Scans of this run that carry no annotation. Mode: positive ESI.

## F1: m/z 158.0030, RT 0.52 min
M/Z	Intensity
78.998	22
97.008	56
106.992	90
125.003	100
130.008	1
158.003	3

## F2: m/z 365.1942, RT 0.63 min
M/Z	Intensity
83.050	39
84.045	46
98.061	43
110.060	55
111.045	41
126.055	52
128.071	46
138.055	46
152.071	41
164.070	38
180.066	39
193.098	40
194.081	39
207.077	59
279.133	69
333.171	96
347.124	100
347.162	91

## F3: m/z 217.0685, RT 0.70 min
M/Z	Intensity
83.050	2
84.045	1
86.097	2
97.066	2
98.061	2
111.045	3
112.076	2
126.055	2
139.039	2
157.099	3
163.986	2
171.116	2
175.110	2
181.061	2
181.097	3
193.998	2
199.109	3
217.069	100

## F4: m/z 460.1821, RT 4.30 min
M/Z	Intensity
259.097	42
273.112	45
287.092	42
301.108	49
319.117	77
329.102	54
347.113	80
361.129	62
365.124	76
375.105	44
379.141	70
389.119	42
393.119	80
397.152	50
407.133	84
411.132	42
425.147	100
460.178	51

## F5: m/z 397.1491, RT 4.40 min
M/Z	Intensity
201.091	44
213.091	45
227.107	50
229.122	44
231.101	54
241.086	42
255.101	42
273.113	56
287.129	44
301.108	54
315.123	47
319.122	61
333.136	62
347.119	50
361.127	48
365.133	100
379.141	84
380.134	58

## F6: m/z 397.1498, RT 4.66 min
M/Z	Intensity
213.091	46
217.085	40
227.107	48
229.123	40
231.101	44
245.117	43
255.101	48
257.117	42
259.095	44
273.113	51
301.108	64
315.124	43
319.120	68
347.119	56
361.129	41
365.133	100
379.142	65
380.132	51

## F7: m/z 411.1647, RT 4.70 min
M/Z	Intensity
213.091	64
215.107	61
227.107	86
231.101	57
255.101	63
269.118	66
273.114	68
287.129	75
301.109	59
315.124	71
333.135	63
347.154	61
361.133	58
375.144	65
376.144	61
379.151	100
393.163	95
394.150	85

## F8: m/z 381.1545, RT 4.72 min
M/Z	Intensity
173.096	34
201.091	40
215.107	53
229.122	41
243.100	45
257.118	62
285.113	47
289.112	36
299.129	38
303.126	58
317.140	52
321.140	45
331.125	44
335.153	39
345.134	47
349.139	100
363.149	75
364.139	47

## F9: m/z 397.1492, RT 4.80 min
M/Z	Intensity
213.091	60
227.107	56
231.101	73
241.085	56
245.117	65
255.102	62
259.095	66
273.112	78
287.129	55
301.108	93
319.120	89
333.139	60
337.134	55
347.114	59
361.125	58
365.130	100
379.139	77
380.132	65

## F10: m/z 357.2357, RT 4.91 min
M/Z	Intensity
89.060	100
133.086	50
163.076	44
173.096	53
189.091	42
191.071	44
201.092	41
205.086	49
219.101	52
233.117	56
247.096	43
261.112	76
275.129	42
279.121	41
307.119	45
308.115	46
322.135	58
340.144	73

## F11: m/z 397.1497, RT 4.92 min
M/Z	Intensity
213.091	67
215.107	52
227.107	61
231.101	65
241.086	58
245.117	53
255.102	67
259.095	52
273.113	75
287.129	52
301.108	78
319.120	76
333.137	59
337.132	56
347.115	67
365.130	100
379.143	73
379.185	53

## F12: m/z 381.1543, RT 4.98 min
M/Z	Intensity
173.096	43
201.091	42
215.107	53
229.122	56
239.106	42
243.101	50
257.117	68
275.129	44
285.113	55
299.128	44
303.125	64
317.140	72
321.141	43
331.122	50
335.152	45
345.134	51
349.138	100
363.146	98

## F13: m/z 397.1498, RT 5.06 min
M/Z	Intensity
213.091	75
217.086	55
227.107	77
229.122	61
231.101	75
241.086	62
245.117	66
255.102	55
259.097	73
273.113	87
301.108	100
319.120	99
333.135	60
347.115	78
365.130	86
379.142	92
380.132	62
397.153	89

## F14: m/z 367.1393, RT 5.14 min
M/Z	Intensity
173.096	60
201.091	68
215.107	81
229.086	61
229.122	61
243.102	80
261.110	70
271.097	65
289.109	89
303.125	65
307.121	57
321.134	59
335.120	89
335.159	67
349.130	78
349.169	58
350.162	64
367.144	100

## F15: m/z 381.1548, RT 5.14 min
M/Z	Intensity
197.096	47
201.091	51
215.107	70
229.122	70
243.101	65
257.117	72
271.133	45
275.129	49
285.113	60
303.125	73
317.139	76
321.139	48
331.121	54
335.151	47
345.134	51
349.137	100
363.147	83
381.160	92

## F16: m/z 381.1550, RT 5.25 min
M/Z	Intensity
173.096	39
201.091	44
215.106	54
229.122	58
243.101	59
257.117	63
271.098	39
275.129	44
285.113	58
303.124	65
317.139	56
321.139	54
331.120	40
345.134	41
349.138	83
363.146	76
364.140	40
381.161	100

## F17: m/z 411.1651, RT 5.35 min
M/Z	Intensity
185.096	55
201.091	58
227.107	89
231.101	59
241.122	64
245.117	59
255.101	77
269.118	59
273.113	76
287.128	81
301.108	63
315.123	100
333.135	99
361.130	73
379.146	100
393.156	77
394.151	75
411.169	85

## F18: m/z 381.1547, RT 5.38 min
M/Z	Intensity
201.091	53
215.106	68
229.122	63
243.101	79
257.117	82
271.133	45
275.129	59
285.112	81
299.129	49
303.124	86
317.139	71
321.138	51
331.120	57
335.150	49
345.134	44
349.136	80
363.146	89
381.160	100

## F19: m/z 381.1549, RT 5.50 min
M/Z	Intensity
171.117	39
187.112	39
201.091	45
215.107	63
229.086	43
229.122	56
243.102	63
257.117	62
261.114	38
275.129	42
285.113	57
303.124	79
317.139	63
331.119	58
335.150	42
349.136	67
363.146	72
381.160	100

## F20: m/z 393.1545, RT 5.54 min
M/Z	Intensity
89.060	38
117.055	71
227.107	40
241.122	41
255.101	38
269.118	44
287.130	45
297.113	33
301.145	31
315.124	52
329.140	45
333.138	40
343.120	31
347.150	36
361.136	68
361.177	29
375.143	56
393.159	100

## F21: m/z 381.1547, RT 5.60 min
M/Z	Intensity
173.096	50
201.091	61
211.112	49
215.107	87
229.122	70
243.102	76
243.138	49
257.117	83
271.098	53
275.129	58
285.113	74
303.124	100
317.139	64
331.119	65
335.150	56
349.135	85
363.145	72
381.159	91

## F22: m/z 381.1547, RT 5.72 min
M/Z	Intensity
157.101	53
201.091	53
215.107	72
229.086	54
229.122	69
243.102	81
257.117	91
271.097	52
271.133	52
275.128	67
285.113	68
289.108	50
303.123	100
317.139	54
331.118	61
349.134	74
363.143	72
381.159	97

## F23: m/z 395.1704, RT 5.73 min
M/Z	Intensity
201.091	51
211.112	46
215.107	53
229.122	63
239.107	52
243.102	59
257.117	70
271.134	69
285.113	49
289.144	48
299.129	72
317.139	89
331.155	49
345.135	64
359.150	54
363.152	76
377.162	82
395.175	100

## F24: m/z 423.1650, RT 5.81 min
M/Z	Intensity
117.055	36
215.107	36
229.122	37
239.107	43
243.102	40
253.124	40
257.117	47
285.113	47
299.129	60
317.141	36
327.123	51
331.121	42
345.135	70
363.149	57
373.127	47
391.144	83
405.152	54
423.169	100

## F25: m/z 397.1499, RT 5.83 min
M/Z	Intensity
173.096	59
213.092	72
215.106	66
217.086	56
227.107	66
231.101	74
241.086	57
245.117	74
259.097	86
273.113	90
287.092	62
287.128	55
291.124	57
301.107	72
301.144	71
319.118	100
347.113	61
397.144	54

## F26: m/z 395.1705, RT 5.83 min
M/Z	Intensity
201.091	57
211.112	62
215.107	57
229.122	68
239.107	64
243.101	69
257.118	95
271.133	81
285.113	59
299.129	95
317.102	56
317.139	98
331.155	69
345.135	71
359.150	60
363.154	84
377.162	96
395.176	100

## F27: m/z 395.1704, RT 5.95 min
M/Z	Intensity
185.096	51
211.112	57
215.107	60
229.122	72
239.107	57
243.101	62
257.117	83
271.133	72
285.113	56
289.144	54
299.128	87
303.124	54
317.139	98
331.154	62
345.135	68
363.151	84
377.161	77
395.176	100

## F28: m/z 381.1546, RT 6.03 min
M/Z	Intensity
187.112	47
201.091	52
215.107	77
229.086	48
229.122	73
243.102	70
257.117	84
261.113	51
271.097	47
275.129	62
285.113	67
289.108	51
303.123	100
317.139	54
331.118	64
349.133	100
363.144	71
381.153	82

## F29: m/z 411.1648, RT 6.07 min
M/Z	Intensity
185.096	60
213.091	62
215.107	57
227.107	91
231.101	64
241.086	58
245.117	78
255.102	79
259.097	68
273.112	89
287.128	88
301.107	73
315.123	77
315.159	55
333.134	100
361.129	88
379.143	60
411.169	64

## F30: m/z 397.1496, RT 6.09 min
M/Z	Intensity
173.096	65
213.091	75
215.107	63
217.086	68
227.107	70
231.102	94
241.086	67
241.123	70
245.118	70
259.097	100
273.113	79
287.092	71
287.128	75
301.144	75
305.103	67
319.118	89
347.113	70
365.120	64

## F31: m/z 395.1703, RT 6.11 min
M/Z	Intensity
201.091	49
215.107	59
229.086	49
229.122	61
239.107	60
243.101	62
243.138	60
257.117	78
271.133	80
285.112	53
299.128	80
317.139	100
331.154	68
335.151	51
345.134	66
363.149	93
377.160	70
395.174	79

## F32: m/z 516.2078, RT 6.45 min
M/Z	Intensity
283.097	55
287.129	44
301.108	57
311.092	54
315.124	45
329.103	52
343.118	66
361.129	70
371.110	55
371.154	45
375.144	44
389.120	73
403.135	74
407.131	56
421.148	100
449.135	90
467.150	77
481.162	55

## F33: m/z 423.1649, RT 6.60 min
M/Z	Intensity
211.112	45
215.107	43
225.092	46
229.122	44
239.108	57
243.101	45
257.117	65
267.102	60
285.113	70
299.128	52
303.123	50
313.107	51
317.139	50
327.123	49
331.118	61
345.134	66
391.136	54
423.163	100

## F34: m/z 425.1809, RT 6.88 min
M/Z	Intensity
227.107	75
231.102	55
241.123	56
245.117	53
255.102	78
259.134	57
269.118	73
273.113	69
287.128	100
297.113	53
301.108	53
301.144	65
315.124	84
329.139	75
333.134	67
347.150	95
375.144	65
393.159	55

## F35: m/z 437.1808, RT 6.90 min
M/Z	Intensity
173.096	60
211.112	73
225.092	61
227.107	60
239.108	74
253.123	73
267.102	61
271.134	74
281.118	78
285.113	63
299.128	84
313.144	72
327.123	82
341.139	81
345.134	74
359.150	100
387.141	60
405.157	77

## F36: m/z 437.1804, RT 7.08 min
M/Z	Intensity
215.107	43
239.108	66
253.123	63
257.117	61
267.102	45
271.133	63
281.118	51
285.113	58
299.128	76
313.144	67
327.124	77
341.139	54
345.134	51
359.150	81
387.141	57
405.156	66
419.165	43
437.185	100

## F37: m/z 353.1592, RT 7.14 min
M/Z	Intensity
157.101	31
159.117	31
173.096	44
187.112	47
201.091	47
215.107	77
219.101	40
229.122	43
233.117	60
243.102	46
247.133	41
257.117	38
261.112	61
275.127	66
293.138	46
303.122	47
321.133	52
353.158	100

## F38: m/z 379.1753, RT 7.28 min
M/Z	Intensity
157.101	49
199.112	52
213.092	43
213.127	52
227.107	58
241.122	73
255.138	59
259.134	67
269.118	58
273.149	56
283.134	64
287.129	69
301.144	100
319.155	53
329.139	60
333.171	46
347.150	69
361.165	59

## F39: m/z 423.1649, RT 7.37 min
M/Z	Intensity
215.107	51
229.123	43
243.102	44
257.118	47
271.097	48
285.112	63
285.149	46
299.128	46
303.123	46
313.107	45
313.144	47
327.160	48
331.118	43
345.133	49
345.171	50
373.167	44
391.133	42
423.161	100

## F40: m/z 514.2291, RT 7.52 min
M/Z	Intensity
257.117	47
285.113	54
299.128	57
313.107	46
327.123	70
341.139	55
345.133	48
355.117	55
359.149	58
369.132	46
373.127	48
387.144	85
405.157	68
419.172	70
433.147	49
447.162	100
465.179	61
479.186	62

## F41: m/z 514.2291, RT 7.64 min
M/Z	Intensity
281.118	49
299.129	56
313.144	47
327.123	73
341.139	61
345.134	49
355.118	51
359.150	71
369.134	54
387.142	99
405.156	60
415.134	49
419.169	83
433.145	52
437.187	52
447.162	100
465.177	94
479.187	47

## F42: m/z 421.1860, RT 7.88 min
M/Z	Intensity
171.117	38
237.128	39
241.123	53
255.138	55
265.123	40
269.118	50
283.133	79
297.149	41
301.144	43
311.128	61
315.160	45
325.143	44
329.139	53
343.155	72
361.166	41
371.149	46
389.162	64
421.190	100

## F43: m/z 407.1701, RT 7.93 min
M/Z	Intensity
171.117	30
213.091	30
223.113	31
227.107	40
241.123	44
255.101	40
255.139	33
269.116	56
269.152	38
283.132	35
287.127	39
297.111	35
301.142	37
315.121	42
329.137	43
329.174	33
375.143	43
407.167	100

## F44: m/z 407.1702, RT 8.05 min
M/Z	Intensity
227.107	47
241.122	51
255.102	53
255.138	41
269.118	63
269.154	43
273.112	41
283.133	42
287.128	54
297.113	48
297.149	44
315.123	52
315.160	42
329.138	56
329.175	48
347.150	46
375.143	57
407.165	100

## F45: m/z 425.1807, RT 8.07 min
M/Z	Intensity
173.096	63
185.096	65
213.092	60
227.107	76
231.102	63
241.123	67
245.117	66
255.102	75
269.118	67
273.112	74
287.128	91
301.144	57
305.139	64
315.123	87
315.160	76
333.134	78
347.149	77
425.178	100

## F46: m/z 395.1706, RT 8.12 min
M/Z	Intensity
197.097	51
215.107	84
225.092	56
229.122	76
243.102	100
243.138	51
257.117	100
271.097	52
271.133	57
275.128	60
285.112	87
289.144	51
303.123	81
317.139	80
317.175	54
335.149	51
363.144	58
395.167	74

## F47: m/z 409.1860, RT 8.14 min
M/Z	Intensity
211.112	53
215.107	57
229.123	65
239.107	55
243.101	55
243.138	54
253.123	61
257.117	79
271.133	89
285.112	55
285.149	58
289.143	54
299.128	91
313.143	56
317.139	80
331.154	100
359.149	57
377.159	59

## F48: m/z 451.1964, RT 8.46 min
M/Z	Intensity
119.086	32
211.111	33
225.128	32
239.109	31
253.123	51
267.139	37
271.132	31
281.118	44
285.149	32
295.133	39
299.129	40
313.144	63
327.125	33
341.139	46
359.149	43
373.164	36
419.171	38
451.201	100

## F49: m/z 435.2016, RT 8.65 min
M/Z	Intensity
119.086	57
135.080	56
215.107	59
237.128	75
255.138	80
265.122	62
269.152	56
279.138	66
283.133	84
297.149	100
311.164	58
315.159	58
325.143	81
343.154	75
357.170	89
375.184	60
385.165	64
403.176	73

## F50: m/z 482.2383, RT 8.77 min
M/Z	Intensity
253.123	40
285.148	43
295.133	54
299.128	42
309.148	41
313.144	47
327.159	72
345.170	46
355.154	80
373.167	58
387.180	68
401.159	44
405.196	49
415.174	72
433.190	100
447.197	45
465.215	43
482.234	52

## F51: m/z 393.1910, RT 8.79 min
M/Z	Intensity
171.117	48
213.092	54
213.127	69
227.108	50
227.143	48
241.122	92
255.138	82
259.133	53
273.149	63
283.134	80
287.128	57
287.164	48
301.144	100
315.160	97
333.170	64
343.155	69
361.165	77
393.195	72

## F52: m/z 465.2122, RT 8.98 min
M/Z	Intensity
107.086	56
119.086	56
123.081	62
253.123	55
267.138	83
281.117	59
295.133	75
299.128	76
313.144	74
327.160	74
337.142	61
341.138	61
341.168	55
355.154	100
373.165	75
387.180	74
416.177	57
433.189	79

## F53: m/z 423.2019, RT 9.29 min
M/Z	Intensity
211.112	47
215.107	43
225.128	66
229.123	50
243.138	59
253.123	65
267.139	45
271.134	75
285.150	72
299.129	100
313.145	85
327.161	44
331.156	72
345.171	61
349.166	48
359.150	48
373.163	49
391.177	57

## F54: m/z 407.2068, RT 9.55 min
M/Z	Intensity
157.101	53
213.127	60
227.107	69
227.143	58
237.129	54
241.123	67
255.139	88
269.118	55
269.154	83
283.133	63
287.165	58
297.149	82
315.123	52
315.160	100
329.175	83
347.186	66
357.170	63
375.182	81

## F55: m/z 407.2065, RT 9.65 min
M/Z	Intensity
157.101	40
171.117	41
227.107	41
227.143	43
237.128	46
241.123	51
255.138	68
269.154	67
273.149	41
283.133	51
287.165	44
297.149	73
315.159	100
329.175	57
343.154	59
347.186	43
375.181	74
407.211	71

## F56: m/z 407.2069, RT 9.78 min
M/Z	Intensity
171.117	45
199.112	41
209.133	42
227.143	50
237.127	49
241.122	53
255.138	59
269.154	70
283.133	51
287.165	48
297.149	70
311.164	42
315.159	100
329.175	62
343.154	45
357.170	68
375.180	79
407.212	67

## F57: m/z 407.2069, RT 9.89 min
M/Z	Intensity
133.102	56
171.117	58
209.133	58
213.128	54
227.108	63
241.122	66
255.139	77
269.154	78
283.133	54
287.165	56
297.149	91
315.160	100
329.176	70
343.154	61
347.186	57
357.170	53
375.182	70
407.213	65

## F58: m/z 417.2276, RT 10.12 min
M/Z	Intensity
95.086	30
133.102	31
145.101	29
223.112	34
223.148	31
251.144	29
265.158	30
297.149	33
297.185	33
307.170	35
325.144	32
325.180	41
339.196	47
357.169	29
357.206	45
367.190	36
385.204	50
417.234	100

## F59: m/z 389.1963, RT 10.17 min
M/Z	Intensity
133.065	50
173.096	37
181.122	53
209.132	48
223.113	41
237.128	54
251.144	45
255.138	51
269.154	70
279.138	47
297.149	69
311.165	37
313.181	45
315.160	41
315.196	35
329.175	54
357.170	68
389.193	100

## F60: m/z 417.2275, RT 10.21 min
M/Z	Intensity
95.086	70
107.086	84
119.086	74
121.101	65
133.102	71
157.101	67
209.133	67
283.169	69
293.154	68
297.149	72
297.185	78
307.169	70
325.180	83
339.196	87
343.190	67
357.207	89
367.191	87
385.201	100

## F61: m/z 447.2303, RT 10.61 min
M/Z	Intensity
81.071	26
95.086	26
105.070	20
107.086	28
109.102	22
119.086	21
121.101	31
133.102	27
135.117	20
145.102	25
147.117	22
159.117	26
171.117	22
173.133	24
337.216	20
355.228	20
415.254	34
447.233	100

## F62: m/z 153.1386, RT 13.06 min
M/Z	Intensity
79.997	6
88.005	7
89.003	100
97.010	4
98.008	50
100.015	12
101.011	21
102.022	5
110.017	5
111.969	7
112.018	17
115.964	4
117.960	49
118.968	6
130.017	8
135.970	24
140.976	12
153.139	23

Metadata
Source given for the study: environmental samples
Mass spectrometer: Q Exactive
Preparation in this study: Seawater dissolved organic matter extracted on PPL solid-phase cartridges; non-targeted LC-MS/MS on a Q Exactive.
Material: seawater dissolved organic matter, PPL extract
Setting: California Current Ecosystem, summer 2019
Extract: PPL solid-phase extraction
Data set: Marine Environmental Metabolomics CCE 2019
